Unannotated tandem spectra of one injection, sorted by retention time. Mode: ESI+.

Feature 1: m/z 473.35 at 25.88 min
{134.992, 19} {277.129, 7} {295.120, 100} {391.106, 5} {413.275, 74} {430.344, 8} {431.307, 65} {453.021, 5} {454.046, 4} {455.211, 10}

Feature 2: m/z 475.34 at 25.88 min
{295.158, 8} {296.208, 5} {297.080, 10} {414.225, 18} {432.244, 6} {433.348, 9} {456.354, 10} {457.389, 22} {458.355, 10} {475.333, 100}

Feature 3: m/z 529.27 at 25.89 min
{175.227, 14} {285.190, 49} {297.249, 15} {303.169, 62} {370.737, 17} {435.401, 14} {448.159, 15} {470.853, 20} {482.510, 27} {511.188, 100}

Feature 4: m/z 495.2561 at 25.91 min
{204.885, 3} {317.106, 11} {333.141, 9} {334.133, 21} {335.186, 11} {382.000, 3} {383.012, 100} {383.657, 3} {453.251, 10} {476.780, 4}

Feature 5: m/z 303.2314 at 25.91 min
{161.195, 14} {175.083, 24} {193.125, 14} {201.131, 14} {221.153, 12} {243.215, 24} {257.263, 15} {261.223, 15} {267.207, 47} {285.181, 100}

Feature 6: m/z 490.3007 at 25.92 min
{212.164, 56} {213.054, 19} {347.309, 19} {350.068, 15} {408.139, 30} {413.051, 20} {458.750, 25} {472.021, 15} {473.292, 100} {476.304, 17}

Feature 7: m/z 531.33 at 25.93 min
{283.863, 20} {304.290, 18} {310.943, 16} {364.216, 13} {395.127, 21} {411.360, 19} {462.715, 34} {463.565, 17} {496.207, 25} {513.273, 100}

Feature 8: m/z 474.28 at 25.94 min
{135.009, 19} {136.119, 2} {277.014, 4} {295.120, 100} {296.147, 21} {413.306, 7} {414.307, 3} {431.262, 6} {456.518, 3} {457.454, 3}

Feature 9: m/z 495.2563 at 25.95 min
{205.090, 5} {317.137, 5} {333.180, 8} {334.112, 24} {335.127, 27} {336.079, 6} {383.111, 50} {384.113, 100} {454.232, 7} {478.318, 6}

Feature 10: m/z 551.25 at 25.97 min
{251.037, 3} {325.191, 100} {341.018, 5} {431.306, 3} {453.527, 3} {459.022, 4} {471.448, 4} {505.780, 3} {532.256, 5} {533.210, 32}

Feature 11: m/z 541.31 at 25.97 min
{348.759, 5} {430.498, 3} {457.520, 5} {472.574, 5} {473.085, 100} {484.074, 3} {505.042, 4} {512.148, 3} {523.329, 18} {532.039, 12}

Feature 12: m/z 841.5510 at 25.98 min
{503.403, 98} {531.255, 100} {543.461, 89} {573.406, 64} {613.197, 95} {615.517, 69} {661.994, 76} {690.096, 86} {809.183, 67} {823.637, 66}

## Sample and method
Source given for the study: sea water
Instrument: TSQ Vantage (Thermo Scientific)
Sample: setting: coastal bay, surface water; material: surface seawater; method: reverse phase LC, TSQ Vantage SRM, ESI
Study: MetaboLights MTBLS293 - GNPS Metabolites from surface seawater collected in Narragansett Bay
Tags: sea water
Repository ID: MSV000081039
